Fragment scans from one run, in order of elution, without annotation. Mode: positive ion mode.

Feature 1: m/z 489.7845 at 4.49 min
strong (>30%): 340.160 326.204 229.154 226.116 173.128 134.069
medium (5-30%): 453.243 437.205 425.254 341.167 323.134 294.147 275.150 247.152 243.145 243.110 230.159 227.120 206.092 198.122 126.051 116.070

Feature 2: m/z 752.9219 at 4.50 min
strong (>30%): 653.362 453.245 340.161 226.118 215.138
medium (5-30%): 654.362 639.351 638.349 636.347 635.346 620.343 537.300 523.257 454.250 425.249 409.247 341.162 316.186 308.198 230.112 216.140 173.129

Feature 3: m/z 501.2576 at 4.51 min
strong (>30%): 233.128 230.112 183.149 155.080
medium (5-30%): 408.191 365.218 340.159 338.221 337.223 301.189 261.122 252.134 245.127 240.171 231.116 229.154 217.134 215.137 213.086 211.142 173.129 136.074

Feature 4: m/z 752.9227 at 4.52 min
strong (>30%): 453.242 340.161 215.138
medium (5-30%): 654.365 653.361 639.354 638.347 636.341 635.355 620.339 537.306 522.264 454.247 425.250 409.242 357.187 316.183 308.196 230.112 226.117 216.143 173.127

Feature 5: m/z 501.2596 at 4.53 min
strong (>30%): 340.160 337.223 233.128 230.112 215.135 213.085 183.147 173.126 155.078 136.073 116.070
medium (5-30%): 453.246 399.198 365.218 348.191 261.119 252.136 248.090 239.128 226.115 217.133 133.057

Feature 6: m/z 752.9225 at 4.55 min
strong (>30%): 453.245 340.160 215.137
medium (5-30%): 654.359 653.361 638.349 636.343 635.348 620.343 540.277 537.298 522.266 454.248 425.251 409.244 391.234 341.165 316.184 308.195 230.112 226.117 216.141

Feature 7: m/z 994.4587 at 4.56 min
strong (>30%): 994.460 619.279 618.288 505.204 376.186 261.122
medium (5-30%): 880.399 879.391 878.405 620.277 601.263 591.285 573.263 506.193 489.272 488.178 377.187 359.119 358.135 279.133 262.126 233.128

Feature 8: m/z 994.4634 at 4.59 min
strong (>30%): 994.463 619.272 618.286 376.184 261.121
medium (5-30%): 879.399 878.396 620.271 601.259 591.281 590.293 573.266 506.190 505.204 489.269 488.174 478.195 377.187 359.123 358.134 279.133 233.127

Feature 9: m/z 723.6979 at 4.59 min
strong (>30%): 682.853 682.350 673.345 528.288 527.281 485.237 430.227 397.165 395.228 323.171 278.147 269.106 226.115 212.136 205.118 195.112 120.080
medium (5-30%): 428.209 410.203 363.176 360.189 245.125

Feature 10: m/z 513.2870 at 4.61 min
strong (>30%): 455.264 342.180 245.114 217.132
medium (5-30%): 486.268 472.291 456.266 428.270 427.270 375.236 358.211 343.185 246.118 233.164 227.103 209.091 199.141 195.111 171.148 167.116 126.054 120.079

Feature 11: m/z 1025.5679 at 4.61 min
strong (>30%): 1025.566 828.432 827.430 781.461
medium (5-30%): 829.434 782.464 653.402 584.329 583.323 455.266 373.170 342.180 245.112
weak (<5%): 783.465 682.391 654.403 555.331 486.266 472.292 456.270 356.144 355.159

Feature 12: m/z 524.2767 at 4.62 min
strong (>30%): 455.264 425.710 425.209 342.180 245.115 217.132 171.149
medium (5-30%): 508.238 486.269 480.261 472.290 427.269 426.209 377.185 376.683 358.211 343.180 246.120 199.142 195.112 172.150 120.078

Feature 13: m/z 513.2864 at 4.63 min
strong (>30%): 455.265 342.180 245.114 217.132
medium (5-30%): 486.271 472.291 456.267 427.270 375.237 358.212 343.184 246.119 233.163 227.101 209.091 199.142 195.111 181.097 171.148 167.116 126.054 120.079

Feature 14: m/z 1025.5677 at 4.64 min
strong (>30%): 1025.565 828.435 827.431 781.462 583.324
medium (5-30%): 829.436 782.463 653.402 584.328 455.266 373.172 342.181 245.111
weak (<5%): 783.467 682.393 654.405 555.327 486.269 472.292 456.269 427.271 355.160

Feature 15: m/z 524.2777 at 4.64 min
strong (>30%): 425.709 425.208 376.683 342.179 245.114 171.148
medium (5-30%): 508.243 480.260 472.290 455.266 427.267 426.210 395.155 377.180 358.213 246.119 229.154 227.102 217.133 199.145 195.111 120.079

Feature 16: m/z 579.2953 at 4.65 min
strong (>30%): 229.153
medium (5-30%): 534.224 516.207 455.258 401.181 375.202 350.132 343.198 314.151 309.142 256.125 238.118 235.106 230.155 212.100 207.113 185.090 183.146 169.095 167.080 141.102 120.078

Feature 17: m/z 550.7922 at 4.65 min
strong (>30%): 337.222 230.112 155.079 136.075
medium (5-30%): 399.204 365.218 360.185 338.223 263.138 252.134 245.127 240.169 235.143 231.114 217.133 213.085 183.148 133.060
weak (<5%): 512.285 211.145 184.149 137.076

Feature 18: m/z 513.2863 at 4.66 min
strong (>30%): 455.265 342.180 245.114
medium (5-30%): 486.270 472.291 456.268 427.270 375.240 358.213 343.184 314.185 246.120 227.102 217.132 209.090 199.142 195.112 181.095 171.148 167.116 126.053 120.079

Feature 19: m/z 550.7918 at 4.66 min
strong (>30%): 337.222 230.112 217.133 183.147
medium (5-30%): 399.202 365.217 360.192 338.225 263.137 252.134 245.127 240.169 235.143 231.114 213.086 211.145 155.080 136.074 133.057
weak (<5%): 366.220 236.146 218.137

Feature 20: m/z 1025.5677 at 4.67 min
strong (>30%): 1025.569 828.432 827.430 781.461 583.323
medium (5-30%): 829.440 782.464 653.399 584.329 455.263 373.171 342.178 245.113
weak (<5%): 810.407 783.467 682.400 654.400 555.333 540.313 486.266 456.270 355.158

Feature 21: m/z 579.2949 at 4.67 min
strong (>30%): 229.154
medium (5-30%): 535.218 534.220 516.199 455.267 326.205 309.143 244.138 238.117 235.104 230.158 230.109 217.130 217.097 212.105 207.107 185.092 184.107 183.146 169.094 167.082 141.098

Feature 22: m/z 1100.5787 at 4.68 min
strong (>30%): 1100.580 838.449 594.326
medium (5-30%): 872.475 871.477 839.452 609.341 595.327 366.221 365.218 360.189 337.222 230.113 217.131
weak (<5%): 1083.560 840.452 596.328 577.300 507.262 440.250 263.139 245.128

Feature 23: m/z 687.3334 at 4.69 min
strong (>30%): 229.153
medium (5-30%): 647.302 535.222 534.219 516.210 440.249 309.145 288.118 230.155 217.081 212.101 189.085 185.090 167.079
weak (<5%): 419.192 343.194 314.146 195.075 184.107 183.148 171.075 120.080

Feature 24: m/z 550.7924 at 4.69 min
strong (>30%): 337.222 230.112
medium (5-30%): 399.198 366.219 365.216 360.189 338.222 263.138 252.133 245.125 240.169 235.144 231.116 217.132 213.086 183.147 155.080 136.074 133.060
weak (<5%): 484.289 246.128 236.144

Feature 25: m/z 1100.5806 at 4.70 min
strong (>30%): 1100.579 594.324 365.218
medium (5-30%): 872.472 871.477 839.450 838.446 609.340 596.330 595.326 577.299 337.222 245.126 230.112
weak (<5%): 1083.556 840.451 610.337 440.249 366.219 360.192 263.138 217.133

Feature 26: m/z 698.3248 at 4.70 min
strong (>30%): 229.153 217.080
medium (5-30%): 575.316 554.768 534.220 462.229 441.249 440.248 288.119 230.156 212.102 189.084 185.090 171.076 167.080
weak (<5%): 647.303 590.286 555.266 535.224 385.170 309.142 218.084

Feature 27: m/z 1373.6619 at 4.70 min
strong (>30%): 1373.660 934.416 440.250
medium (5-30%): 1146.515 1145.512 936.414 935.419 917.404 916.404 906.415 822.341 821.332 647.303 553.333 534.219 441.252 229.153 212.102
weak (<5%): 1086.545 907.424 755.390 619.284

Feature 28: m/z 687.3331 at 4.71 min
strong (>30%): 229.153
medium (5-30%): 647.303 535.221 534.219 516.208 440.250 314.146 309.144 288.119 230.156 217.081 212.101 189.085 185.090 167.080
weak (<5%): 619.306 605.255 441.251 195.075 184.107 183.149 120.078

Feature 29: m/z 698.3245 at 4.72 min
strong (>30%): 229.153 217.081
medium (5-30%): 555.271 554.764 534.217 462.232 440.245 309.146 288.115 230.159 212.102 189.087 185.091 171.078
weak (<5%): 605.262 575.317 516.213 244.127 218.083 183.149 167.081 157.096

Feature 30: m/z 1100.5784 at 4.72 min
strong (>30%): 1100.580 838.447 594.324 365.217
medium (5-30%): 872.477 871.473 839.448 609.337 595.326 577.297 360.190 337.222 230.112
weak (<5%): 840.457 610.348 596.329 440.251 399.202 366.224 252.133 245.126 217.134

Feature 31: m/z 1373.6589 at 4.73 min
strong (>30%): 1373.662 935.424 934.416 440.250
medium (5-30%): 1146.517 1145.515 1086.546 936.420 917.407 916.409 906.427 822.332 821.336 647.299 619.264 601.258 553.333 534.215 441.252 230.154 229.153 212.102

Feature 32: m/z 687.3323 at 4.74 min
strong (>30%): 229.153
medium (5-30%): 535.219 534.221 440.252 309.145 288.118 230.154 217.080 212.101 195.074 189.086 184.106 167.079
weak (<5%): 647.303 516.208 441.245 332.162 314.151 185.089 183.148 171.073 120.080

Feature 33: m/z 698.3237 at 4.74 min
strong (>30%): 229.153 217.080
medium (5-30%): 690.337 648.309 619.308 555.275 554.775 462.234 440.251 350.138 309.140 288.121 245.119 244.126 231.158 230.155 230.113 215.138 212.101 189.086 184.108 167.080

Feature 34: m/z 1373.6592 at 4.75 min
strong (>30%): 1373.658 935.415 934.410 440.251 229.155
medium (5-30%): 1356.663 1145.528 936.421 917.417 916.413 906.414 821.341 647.310 646.226 624.246 602.255 553.380 553.336 551.244 534.215 441.252 212.101

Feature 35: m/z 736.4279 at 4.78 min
strong (>30%): 213.122
medium (5-30%): 638.354 410.212 360.190 308.193 263.138 245.124 230.109 229.151 217.132 214.122 213.159 200.138
weak (<5%): 622.027 620.334 537.301 523.255 409.240 312.194 215.139 197.130 116.068

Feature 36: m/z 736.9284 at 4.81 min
strong (>30%): 360.191 245.127 217.133 213.122
medium (5-30%): 638.342 524.262 523.251 474.279 408.189 376.222 361.203 326.207 263.138 261.123 246.130 229.153 218.138 214.123 213.157 185.163 136.074 116.068

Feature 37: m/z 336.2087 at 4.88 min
strong (>30%): 217.132 171.148 120.079
medium (5-30%): 296.196 294.180 279.167 245.127 218.133 199.142 197.127 195.111 182.116 172.151 169.132 167.115 132.100 126.053 121.082 103.053 98.058
weak (<5%): 196.116 86.095

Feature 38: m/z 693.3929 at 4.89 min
strong (>30%): 693.394 580.312
medium (5-30%): 581.315
weak (<5%): 622.033 582.313 562.292 534.299 496.270 495.259 473.268 433.242 382.178 336.189 326.204 325.178 310.210 245.124 244.128 230.111 229.154 217.131 213.119

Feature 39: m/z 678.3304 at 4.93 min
strong (>30%): 534.222 440.245 229.152
medium (5-30%): 648.309 647.303 629.279 601.289 583.242 516.208 488.209 439.201 367.162 270.106 244.132 230.154 213.122 212.138 212.102 199.069 185.094 184.104 171.147

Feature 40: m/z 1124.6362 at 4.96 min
strong (>30%): 1124.635 927.501 926.498 781.460 583.323
medium (5-30%): 928.502 783.463 782.465 653.402 584.327 472.239 455.264 344.182 342.180
weak (<5%): 929.512 682.391 654.404 585.327 555.328 472.293 456.267 454.227

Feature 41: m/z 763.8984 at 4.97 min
strong (>30%): 244.129
medium (5-30%): 657.337 656.322 609.330 581.799 577.311 413.199 365.217 337.224 263.139 245.132 230.111 229.159 227.101 217.131 183.146 147.075
weak (<5%): 622.022 610.339 428.218 212.141 136.075

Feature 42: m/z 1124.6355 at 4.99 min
strong (>30%): 1124.634 927.501 926.499 781.462 583.323
medium (5-30%): 928.507 783.466 782.464 682.393 653.404 584.326 472.240 455.264 344.180 342.181
weak (<5%): 827.434 654.402 585.329 472.289 456.268 454.227 199.143

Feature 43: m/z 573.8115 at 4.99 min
strong (>30%): 475.242 474.743 472.292 455.262 426.216 344.181 342.179 245.124 227.102 217.131 199.142 199.106 171.148
medium (5-30%): 427.271 425.214 358.209 345.183 326.166 229.118 195.113 172.152 120.080

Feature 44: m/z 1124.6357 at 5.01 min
strong (>30%): 1124.636 927.502 926.500 781.462 583.324
medium (5-30%): 928.511 783.471 782.466 653.400 584.328 472.240 455.262 344.179 342.179
weak (<5%): 929.499 909.478 827.439 682.394 486.275 472.292 456.267 454.228

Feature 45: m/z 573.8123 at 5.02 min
strong (>30%): 475.245 474.742 455.264 344.180 245.128 227.099 217.130 199.143 199.105 171.147 120.079
medium (5-30%): 555.339 472.295 427.270 426.214 425.208 342.177 326.177 246.131 229.155 197.128 195.110

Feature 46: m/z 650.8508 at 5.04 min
strong (>30%): 337.225 230.112 201.121
medium (5-30%): 609.333 594.330 365.216 300.192 298.162 255.167 252.133 240.168 231.116 229.151 217.126 213.087 212.101 183.149 173.126 155.081 136.073 133.061
weak (<5%): 463.257

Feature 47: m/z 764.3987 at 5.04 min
strong (>30%): 244.128
medium (5-30%): 762.366 657.315 656.317 530.059 413.199 385.209 365.220 360.185 357.221 337.218 300.120 246.134 245.130 235.142 231.091 230.112 229.150 227.104 205.094 155.079 147.075

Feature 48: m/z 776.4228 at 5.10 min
strong (>30%): 583.321 245.113
medium (5-30%): 726.421 725.414 707.407 626.350 609.343 584.333 474.283 455.265 397.244 373.169 342.176 331.154 326.207 296.196 246.114 244.124 230.114 215.139 197.127 169.132

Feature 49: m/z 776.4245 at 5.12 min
strong (>30%): 245.112
medium (5-30%): 726.415 725.425 708.399 707.409 626.365 584.337 583.322 527.278 496.319 472.295 455.269 428.220 397.244 395.267 358.210 355.164 331.162 296.195 246.114 230.112 197.124

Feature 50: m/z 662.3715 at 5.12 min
strong (>30%): 496.311 245.112
medium (5-30%): 602.019 593.366 584.326 583.320 455.264 427.270 397.241 370.258 342.179 298.177 297.186 296.193 280.164 246.114 244.130 230.113 199.109 197.127 171.119 148.061

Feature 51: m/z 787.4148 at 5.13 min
strong (>30%): 245.113 230.111
medium (5-30%): 726.421 725.418 708.413 644.005 622.838 584.325 583.327 455.264 397.254 395.268 344.178 331.162 298.175 296.195 227.098 215.116 197.128 195.079 169.130 167.086

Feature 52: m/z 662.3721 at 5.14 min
strong (>30%): 245.112
medium (5-30%): 583.326 496.312 468.315 455.267 398.244 397.244 369.243 342.181 298.175 297.185 296.197 246.118 209.092 199.107 197.128 181.096 148.058 120.078 101.068
weak (<5%): 497.306 472.289

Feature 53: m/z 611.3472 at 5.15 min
strong (>30%): 583.323 296.193 245.114 197.126
medium (5-30%): 584.323 492.318 456.275 455.262 427.265 395.264 367.266 355.158 343.176 342.181 326.175 246.109 217.132 201.120 198.126 181.094 174.061 169.130

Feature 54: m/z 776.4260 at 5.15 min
strong (>30%): 428.218 245.113 197.125
medium (5-30%): 726.418 725.412 707.396 626.340 584.318 583.315 486.277 455.264 397.243 373.172 356.145 355.155 331.161 246.111 230.115 229.153 215.137 169.131 120.081

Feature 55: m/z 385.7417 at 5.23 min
strong (>30%): 199.143 171.147 120.078
medium (5-30%): 365.251 319.185 314.185 298.217 296.196 280.198 279.158 250.187 245.126 217.135 197.128 195.111 181.135 172.111 169.133 167.118 114.055 98.057 86.094

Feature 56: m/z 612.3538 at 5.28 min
strong (>30%): 583.319 455.260 344.178 342.183 245.125 229.113 227.101 199.144 199.106 171.148
medium (5-30%): 584.336 487.271 456.268 427.266 343.182 326.174 296.203 247.126 217.133 209.088 200.143 195.109

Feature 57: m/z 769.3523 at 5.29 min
strong (>30%): 769.356 473.274
medium (5-30%): 672.304 572.336 474.275 376.222 365.214 360.186 342.181 303.143 245.128 229.157 199.142
weak (<5%): 767.395 673.299 473.187 343.183 244.127 204.084 171.147 126.055 116.068

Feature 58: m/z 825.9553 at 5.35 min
strong (>30%): 725.424 583.324 344.181 227.101
medium (5-30%): 726.421 708.403 707.413 626.347 608.345 584.326 496.315 472.237 397.240 345.182 331.165 326.170 296.197 247.124 230.113 229.118 199.107 197.124

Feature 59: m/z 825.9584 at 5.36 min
strong (>30%): 725.415 583.323 344.180 230.111 227.102
medium (5-30%): 726.431 708.405 707.411 627.354 626.353 608.346 584.323 555.332 455.262 397.248 345.182 342.178 331.161 296.196 245.122 199.107 197.128

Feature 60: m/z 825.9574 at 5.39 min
strong (>30%): 725.421 583.325 344.181 296.196 230.110 227.100
medium (5-30%): 726.425 707.404 697.425 627.348 584.324 496.314 455.260 395.263 358.208 345.183 342.184 331.163 244.132 229.116 199.107 197.125

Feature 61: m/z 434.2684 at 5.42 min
strong (>30%): 395.264 296.198 199.075 197.126 171.041 169.131
medium (5-30%): 396.266 393.251 367.262 297.196 294.175 279.170 245.127 217.129 199.142 195.108 181.063 170.136 126.053 120.080
weak (<5%): 365.257 198.131

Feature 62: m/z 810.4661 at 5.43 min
strong (>30%): 360.188 263.139
medium (5-30%): 638.353 410.242 362.191 361.193 308.193 244.135 229.152 215.142 201.118
weak (<5%): 644.017 639.361 609.316 538.292 537.298 521.949 368.201 363.202 264.138 204.098 126.054

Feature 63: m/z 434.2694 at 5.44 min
strong (>30%): 396.269 395.263 296.192 199.075 197.128 169.135
medium (5-30%): 397.273 393.249 367.276 366.247 365.249 294.174 245.132 226.122 217.124 200.075 199.138 196.048 195.110 184.135 172.042 171.042

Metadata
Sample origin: Staphylococcus aureus
Instrument: impact
Medium: RPMI + 10% LB
Time: 4.00 h
Strain: D592
Method: positive polarity, MS2
Project: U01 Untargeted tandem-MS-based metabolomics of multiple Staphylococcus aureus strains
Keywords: staphylococcus aureus, Tandem-MS, MS/MS, Untargeted
